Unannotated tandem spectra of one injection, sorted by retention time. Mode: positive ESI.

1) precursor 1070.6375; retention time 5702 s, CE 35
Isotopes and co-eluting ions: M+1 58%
strong (>30%): 1052.6123 1006.5063 719.3237
medium (5-30%): 1042.6277 994.6342 970.4504 957.5630 939.5448 938.4163 937.6857 921.1104 841.9149 808.2192 764.7995 701.3744 687.3607 673.9515 665.4796 655.2581 637.6688 588.5682 553.1798 475.1472
weak (<5%): 1049.4709 988.4900 911.1825 844.4452 792.3077 762.4311 743.1202 736.6680 688.9010 688.0194 566.2749 493.3978 473.3988

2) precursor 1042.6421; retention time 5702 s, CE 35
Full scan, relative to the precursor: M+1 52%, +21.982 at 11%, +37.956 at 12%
strong (>30%): 1026.6924 931.2566 913.2911 895.6306 687.4223 686.4008 685.5301
medium (5-30%): 1025.6274 1016.6938 930.4159 913.9242 912.5740 892.8021 885.4952 884.4893 832.7963 817.2797 815.5099 800.4978 797.7026 728.7114 723.6031 707.1908 684.5526 668.4608 665.6074 650.7933 641.4951 604.2458 587.1897 585.3500 555.8363 479.3018 459.4025 454.8828 441.2185

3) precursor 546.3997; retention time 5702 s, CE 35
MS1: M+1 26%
strong (>30%): 530.3157 529.2986
weak (<5%): 403.3237 335.2371

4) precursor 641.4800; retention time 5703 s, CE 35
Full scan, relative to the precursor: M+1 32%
strong (>30%): 454.3629 440.2614 426.2809
medium (5-30%): 623.3490 471.3060 443.2495 398.4196
weak (<5%): 624.3027 612.5995 408.0392 390.4011 327.3073 271.1543 255.0975

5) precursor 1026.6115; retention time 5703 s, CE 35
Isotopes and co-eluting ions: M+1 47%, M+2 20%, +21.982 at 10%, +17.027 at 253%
strong (>30%): 1008.7346 895.5557 703.5140
medium (5-30%): 1008.0897 877.5172 867.6605 797.8959 764.3902 685.2794 667.5001 554.3379 536.2086 441.3440
weak (<5%): 998.3431 990.3602 925.8004 913.4033 911.2356 894.8174 866.9702 798.5729 782.3135 699.2228 697.4173 681.1271 649.0493 590.3538 588.2074 586.2908 572.2001 568.3787 532.1095 455.0724 437.0604 423.1511 324.2614

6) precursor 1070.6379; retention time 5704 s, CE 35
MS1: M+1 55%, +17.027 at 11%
strong (>30%): 1052.6930 1006.7231 719.3765
medium (5-30%): 1052.0299 1042.4690 1034.6445 1024.5178 988.5193 957.6328 939.6862 911.6024 826.3026 701.3384 596.4044 588.2347 554.2911 542.4538 475.5319
weak (<5%): 1008.5811 998.4692 955.7244 941.3199 893.6552 877.6709 842.2023 827.1451 792.2740 764.4527 736.6046 711.5264 710.6593 677.7215 650.9796 630.5015 606.4490 604.3889

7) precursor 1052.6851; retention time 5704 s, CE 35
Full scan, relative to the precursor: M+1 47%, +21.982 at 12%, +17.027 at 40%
strong (>30%): 1034.5984 1016.6097 685.4421 552.2021
medium (5-30%): 1033.4425 1008.2010 979.9445 939.8348 921.4896 875.7937 808.5823 806.5525 778.1182 771.6888 715.4587 701.7509 665.3214 648.3981 598.3879 594.2146 572.5642 569.7909 554.0428 483.4103 466.3727 454.7964
weak (<5%): 1024.2312 907.4290 814.5515 792.3971 710.8890 686.2661 674.4859 633.9592 580.3225 508.4831

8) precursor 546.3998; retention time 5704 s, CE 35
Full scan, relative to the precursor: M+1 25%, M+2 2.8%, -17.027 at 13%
strong (>30%): 530.3882 529.3088
weak (<5%): 404.3416 335.3598

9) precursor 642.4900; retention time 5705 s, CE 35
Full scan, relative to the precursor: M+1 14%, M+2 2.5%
strong (>30%): 624.4680 455.4794 441.2201 427.3811 426.2845
medium (5-30%): 633.0970 625.7197 611.1870 606.5115 594.3674 593.2396 541.0949 527.2269 513.4167 511.1204 475.4523 472.4202 445.4410 444.4185 432.4403 399.2990 373.3193 356.2148 347.3901 328.9680 322.2563 296.3179 286.9196
weak (<5%): 599.5400 589.4927 579.5795 509.2692 491.4671 440.2572 403.2740 355.4352

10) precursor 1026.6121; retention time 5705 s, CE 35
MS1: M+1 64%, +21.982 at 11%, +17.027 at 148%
strong (>30%): 1008.4783 895.4264 703.3746
medium (5-30%): 990.7325 877.4597 867.4598 798.6041 764.4783 685.3770 667.3344 649.4612 568.3573 550.4301 508.2229 441.2854
weak (<5%): 998.5638 927.5686 924.5610 859.0653 811.5266 796.5674 782.4454 780.4034 746.2238 736.7743 699.2925 698.5189 680.4650 586.3226 572.4679 554.2759 536.3121 532.2448 526.2456 455.1710 342.1108

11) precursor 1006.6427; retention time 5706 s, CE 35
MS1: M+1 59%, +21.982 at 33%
strong (>30%): 988.6803 875.4059 685.4550
medium (5-30%): 893.6550 848.6104 847.2540 829.5614 780.2163 778.5688 764.5643 762.2737 747.4856 665.3290 572.4193 570.3992 554.4193 441.2588 416.8658
weak (<5%): 978.6584 933.9556 871.4801 857.3956 793.0072 683.4592 681.5056 667.5245 629.2139 566.2728 549.9819 536.4448 509.5012 508.0448 459.4399 439.2169 436.9637 423.0936

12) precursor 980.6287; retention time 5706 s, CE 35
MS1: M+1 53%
strong (>30%): 962.6357 657.3762
medium (5-30%): 881.5746 867.4557 849.5390 831.4079 821.3165 793.8034 752.4271 736.5399 685.4985 671.4195 639.4158 603.1294 526.5526 498.1947 413.2606 367.3077
weak (<5%): 952.0554 944.9890 865.7346 804.8373 803.6346 757.5565 750.9714 690.5140 550.3760 473.4798 437.1624 429.2839 342.2203 324.3562

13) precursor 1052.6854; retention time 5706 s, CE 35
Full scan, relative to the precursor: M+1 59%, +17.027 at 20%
strong (>30%): 1034.6794 685.5539 598.5198
medium (5-30%): 1024.9832 1016.5844 939.6663 921.3403 824.6061 814.5422 808.2904 796.2875 729.5992 727.4734 715.3841 701.3396 697.3652 693.2610 684.6958 683.5593 682.4299 679.3798 667.5662 665.1437 570.3648 554.4801 552.3695 483.4912 441.4555
weak (<5%): 997.0275 988.5896 980.4021 920.0530 903.5365 788.9296 711.7402 548.3350

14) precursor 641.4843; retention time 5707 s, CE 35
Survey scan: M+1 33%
strong (>30%): 624.4374 455.4070 441.3358 427.2892 426.4296
medium (5-30%): 626.5079 625.1720 623.5436 611.5138 598.0909 596.2702 584.3328 554.1589 514.2663 511.8062 511.1714 504.8842 497.6501 491.2845 401.3236 398.3632 379.3221 376.2600 342.2927 330.3212 313.1932 309.1474 296.3675 295.2671 254.8761 235.0289 201.1413
weak (<5%): 573.7271 556.5952 327.8297 301.0106

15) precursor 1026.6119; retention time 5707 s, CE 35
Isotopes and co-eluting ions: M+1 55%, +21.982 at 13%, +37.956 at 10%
strong (>30%): 1008.5997 895.4037 703.4668
medium (5-30%): 998.6362 990.2759 911.6467 867.3289 798.4117 780.4402 667.4639 586.2632 572.1137 568.4608 536.1946 473.4449 454.9968
weak (<5%): 1007.6875 980.3329 921.0415 877.4093 859.3345 827.9672 812.2778 796.4314 764.8999 685.3862 683.5858 649.6025 587.5085 554.3605 544.2608 495.1359 441.3423 437.1044 412.1625 342.3354

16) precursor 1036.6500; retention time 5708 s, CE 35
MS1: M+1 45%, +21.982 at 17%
strong (>30%): 1018.5491 685.4788 677.3372 578.2104
medium (5-30%): 1017.9308 957.8015 923.4747 905.4431 877.5542 808.2986 792.2708 719.4725 695.1893 596.2722 572.4927 554.4291 550.0895 536.3267 465.2263 441.2509 437.4080 423.1761
weak (<5%): 1019.1549 1000.1328 904.8282 887.6145 810.5106 712.8968 667.4410 659.4028 570.4653 483.1953 455.1971 395.1442 352.2786 334.2718

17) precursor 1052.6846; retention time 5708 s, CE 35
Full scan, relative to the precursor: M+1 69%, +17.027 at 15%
strong (>30%): 1034.5447 685.5032 598.3640
medium (5-30%): 1006.5175 990.2760 988.7009 980.6360 939.6226 921.6324 824.5732 814.4263 810.5836 808.4934 788.7314 772.6733 725.4858 715.4521 697.3697 679.4702 675.3525 667.1616 665.2934 594.3766 552.2834 481.3125 441.1212
weak (<5%): 993.8245 923.7882 787.8065 729.5731 693.2371 682.4780 576.4353 508.9129 483.6631 342.0175

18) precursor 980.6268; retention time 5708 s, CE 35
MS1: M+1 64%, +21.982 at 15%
strong (>30%): 962.6177 867.4455 657.4828
medium (5-30%): 849.5560 821.3701 752.3794 736.4653 718.2490 685.5164 671.5266 639.3719 621.2642 603.2401 568.2468 454.8655 413.4234
weak (<5%): 952.5837 945.4992 935.4168 847.8317 831.3420 732.3934 708.3835 641.1602 605.7730 550.4393 544.4898 540.5071 522.3143 508.2877 498.4490 473.3085 455.5234 395.3328 367.3492 310.2267

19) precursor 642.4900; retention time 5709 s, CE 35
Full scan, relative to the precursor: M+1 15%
strong (>30%): 624.5737 455.2927 454.3469 441.4737 440.8264 427.3398 426.3365
medium (5-30%): 628.3746 625.4441 623.5947 597.3994 596.7282 589.5092 558.3511 538.6068 511.2404 510.2249 507.4809 472.1607 468.4907 457.3161 413.2944 398.3661 372.3738 331.2648 251.9722
weak (<5%): 633.2475 606.1007 604.7960 560.3428 550.1547 549.4722 544.1016 447.4127 445.2086 381.3081

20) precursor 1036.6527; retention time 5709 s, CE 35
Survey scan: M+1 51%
strong (>30%): 1018.4893 905.3965 685.4633 677.2812 578.1425
medium (5-30%): 923.5005 877.6760 792.3735 791.6631 667.4932 596.3608 554.2841 550.0468 536.2747 465.0754 441.1962
weak (<5%): 1008.6626 1001.0314 990.6548 889.7897 887.4171 876.9353 808.4103 790.5154 719.5287 695.3518 676.6031 659.5269 483.2587 370.2885 352.1082 334.1909 328.1215

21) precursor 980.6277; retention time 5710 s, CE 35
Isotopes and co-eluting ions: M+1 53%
strong (>30%): 962.5429 867.5454 657.4744
medium (5-30%): 849.6696 821.5981 685.4288 671.4293 639.4962 621.4678 550.4000 508.3090 413.2991
weak (<5%): 963.3989 952.8210 944.6145 915.9526 848.9492 831.2560 803.5209 754.7191 752.6786 752.0450 750.1458 736.2925 718.2093 681.1373 568.4675 552.6100 526.3973 524.2272 480.2368 430.7593 395.1536

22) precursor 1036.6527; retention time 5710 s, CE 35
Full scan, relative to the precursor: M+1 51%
strong (>30%): 1019.6854 1018.8529 924.3219 906.4093 686.4715 685.3890 678.3398 677.4270 579.0618 578.3280
medium (5-30%): 1001.4381 990.6577 941.6764 923.2319 878.4305 871.3773 811.2998 792.3035 751.9025 695.7492 676.6624 668.5056 667.6343 659.3423 649.3278 597.2936 596.3027 571.3134 564.1802 555.4954 551.1049 549.7252 466.2539 465.1912 459.4131 441.4203

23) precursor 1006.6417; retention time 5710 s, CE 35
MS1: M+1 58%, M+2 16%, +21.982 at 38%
strong (>30%): 988.5327 685.5012
medium (5-30%): 978.5056 893.5291 875.3898 857.4773 847.5125 780.2139 778.5330 762.5564 667.3949 665.4416 647.2666 566.2676 554.2426 536.2550 508.1965 441.2614
weak (<5%): 970.6942 960.9944 848.5739 829.3534 776.5714 775.9116 679.4551 649.5475 570.5459 547.7083 453.1422 423.3610

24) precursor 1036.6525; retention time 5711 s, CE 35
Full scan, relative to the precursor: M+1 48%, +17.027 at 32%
strong (>30%): 1018.3948 905.4381 685.4883 677.3073
medium (5-30%): 923.3212 695.3414 667.5250 659.3718 596.4385 578.2227 560.3221 465.2227 441.3075
weak (<5%): 1019.1224 1000.9846 1000.2917 990.4919 964.7305 893.7373 877.4436 848.7570 810.1533 792.2772 774.3590 720.6724 709.3821 693.0598 649.5742 568.2571 554.3775 508.5035 483.2762 459.2379 395.2942 360.1757 352.1079

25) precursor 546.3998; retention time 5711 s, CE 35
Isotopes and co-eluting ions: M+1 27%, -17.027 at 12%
strong (>30%): 529.2846
weak (<5%): 403.2348 335.2115

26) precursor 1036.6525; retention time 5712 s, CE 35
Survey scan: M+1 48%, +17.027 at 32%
strong (>30%): 1019.6697 906.2969 686.5422 685.4199 678.3881 677.2912 578.3000
medium (5-30%): 1018.7197 924.5129 905.2299 793.2719 792.3007 696.4703 668.5823 667.5675 597.2109 596.2584 579.2874 572.8888 526.4890 483.3852 466.2399 465.2415 423.0197 395.2846
weak (<5%): 878.4606 877.0614 695.3768 660.3181 573.6681 560.0607 550.1615 456.3281 446.7926 442.2080 424.2881

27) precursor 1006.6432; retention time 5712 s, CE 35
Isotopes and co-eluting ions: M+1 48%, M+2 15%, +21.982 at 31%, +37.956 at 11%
strong (>30%): 988.6631 685.4882
medium (5-30%): 970.3761 893.6421 875.3485 847.4502 778.4916 776.4307 762.4208 667.5067 665.4689 566.4174 554.4218 453.2198 441.3539
weak (<5%): 978.2092 960.6224 829.4907 792.3979 647.4587 572.5164 568.2952 548.2580 536.4172 535.8091 509.5068 508.3123 491.0989

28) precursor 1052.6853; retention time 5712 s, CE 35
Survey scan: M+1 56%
strong (>30%): 1035.6105 1034.8162 686.3563 685.5364 598.4884
medium (5-30%): 1018.0398 989.2516 924.5621 923.8030 921.5758 906.3583 894.5510 864.8279 825.4991 815.7574 810.4283 791.7334 761.5210 672.7727 671.4275 666.5621 665.6699 613.7699 612.2716 599.4646 594.1705 580.5429 571.5630 570.0035 559.2657 555.2520 553.3389 551.9797 525.1815 368.1680 350.3018

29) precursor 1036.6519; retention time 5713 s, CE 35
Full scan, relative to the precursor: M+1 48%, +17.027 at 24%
strong (>30%): 1019.4395 1018.6692 686.4894 685.4297 678.2618 677.2452
medium (5-30%): 1001.6273 1000.8777 924.5082 923.5127 906.3361 905.3209 878.5682 808.4728 793.2377 792.4742 695.3106 667.7332 659.3554 649.2357 596.3110 579.1442 578.1758 561.0658 554.9482 549.6476 536.4122 466.2319 465.1386 442.2749 441.1798 423.1615
weak (<5%): 966.2925 877.3043 791.5435 696.4263

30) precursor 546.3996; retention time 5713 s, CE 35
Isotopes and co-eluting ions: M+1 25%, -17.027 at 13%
strong (>30%): 529.3524
weak (<5%): 403.1712 335.1151

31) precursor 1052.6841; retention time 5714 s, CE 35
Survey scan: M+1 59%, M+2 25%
strong (>30%): 1035.7941 1035.1576 686.4530 665.2612
medium (5-30%): 1023.4800 1017.4857 936.8292 924.7336 923.1592 903.3004 894.7628 854.6021 830.6816 826.1162 811.4745 809.1268 804.7711 791.7791 773.5740 716.5923 702.2487 691.2588 687.5989 685.4984 684.4007 667.5307 612.6111 599.3871 598.3982 595.2491 580.0850 576.2960 552.1188 537.0286 338.9815
weak (<5%): 508.2881

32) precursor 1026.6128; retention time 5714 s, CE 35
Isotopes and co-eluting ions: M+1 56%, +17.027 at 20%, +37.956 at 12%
strong (>30%): 1009.5637 896.4121 704.4678 703.3973
medium (5-30%): 1008.7786 999.7505 914.4281 912.5728 895.4265 878.5103 877.7593 868.4905 867.4332 850.4148 799.4198 798.4053 797.3749 783.1924 780.6557 765.4559 764.2942 686.2100 685.4910 668.4321 667.4546 587.4858 586.3337 572.3094 569.2847 568.2058 554.3441 550.4741 456.1782 455.1744 441.3597
weak (<5%): 551.4583

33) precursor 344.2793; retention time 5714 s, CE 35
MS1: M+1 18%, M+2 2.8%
strong (>30%): 326.3064 105.9865
medium (5-30%): 325.3841 298.2457 239.1717
weak (<5%): 213.0772

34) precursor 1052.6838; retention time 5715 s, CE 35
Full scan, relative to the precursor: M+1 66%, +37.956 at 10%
strong (>30%): 1035.6504 1034.6239 686.5418 685.3029 598.4647
medium (5-30%): 1017.5918 1016.9076 923.9316 922.4424 921.4954 904.4139 903.5452 825.6630 815.5872 814.3911 810.5836 792.6094 779.2909 778.1643 697.7922 694.4344 693.4929 672.5319 666.3617 665.1382 599.6187 595.3001 594.2810 553.2607 552.2347 480.5795 441.4078 437.3089 368.3159 357.3185 328.3243

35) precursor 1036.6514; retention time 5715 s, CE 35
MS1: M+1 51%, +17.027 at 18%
strong (>30%): 1020.6034 1019.9680 925.3093 907.3405 687.4539 686.4679 685.6652 679.2330 678.2700 677.2914 579.1873
medium (5-30%): 1002.5536 953.2710 922.7102 906.2908 897.4741 888.9133 860.7717 794.3864 793.4026 776.4502 701.2917 695.6086 669.5289 665.3926 596.5839 580.3771 578.5453 554.3535 485.2283 483.3489 467.1546 466.2073 465.4592 456.2930 441.1147

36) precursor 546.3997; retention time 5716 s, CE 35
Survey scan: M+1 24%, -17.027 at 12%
strong (>30%): 529.2576
weak (<5%): 403.2832 335.0845

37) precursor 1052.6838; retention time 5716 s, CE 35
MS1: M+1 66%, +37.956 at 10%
strong (>30%): 1036.7190 1018.5798 826.6777 686.4850 600.3896 599.3632
medium (5-30%): 1035.7683 1035.0902 938.5430 923.5631 922.4324 825.6926 810.1383 805.1099 779.5081 737.6760 709.2860 699.6417 694.5492 693.0354 687.5195 685.4523 676.3508 673.7336 668.5159 666.4685 598.5019 595.3375 576.1201 553.0349 495.9574 464.1844 455.0616 410.2723 370.4118 349.9114

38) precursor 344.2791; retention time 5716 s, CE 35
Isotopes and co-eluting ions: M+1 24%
strong (>30%): 326.2730 105.9371
medium (5-30%): 327.3177 298.0599
weak (<5%): 325.2773 239.1803 213.1325

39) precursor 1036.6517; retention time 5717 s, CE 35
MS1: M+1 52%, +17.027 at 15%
strong (>30%): 1020.4507 687.4675 686.4595 685.4055 679.2438 678.1876 579.1575
medium (5-30%): 1018.9799 1010.5861 1002.9364 925.3881 907.5983 906.6938 889.3950 878.8717 824.4299 794.1172 792.9469 775.5779 710.2097 696.8578 695.6369 669.4941 667.2670 659.7656 598.6454 596.4883 580.2856 578.3339 556.2803 554.4856 509.1911 465.7062 456.2760 442.1061 441.3661

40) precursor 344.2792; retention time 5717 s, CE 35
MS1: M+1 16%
strong (>30%): 326.3691 105.8791
medium (5-30%): 327.2061 239.1427 213.0110
weak (<5%): 298.1215

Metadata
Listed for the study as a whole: food metagenome, blank sample
Mass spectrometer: LTQ-FT (Thermo Fisher Scientific)
This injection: food: Natto; organism: food metagenome
Title: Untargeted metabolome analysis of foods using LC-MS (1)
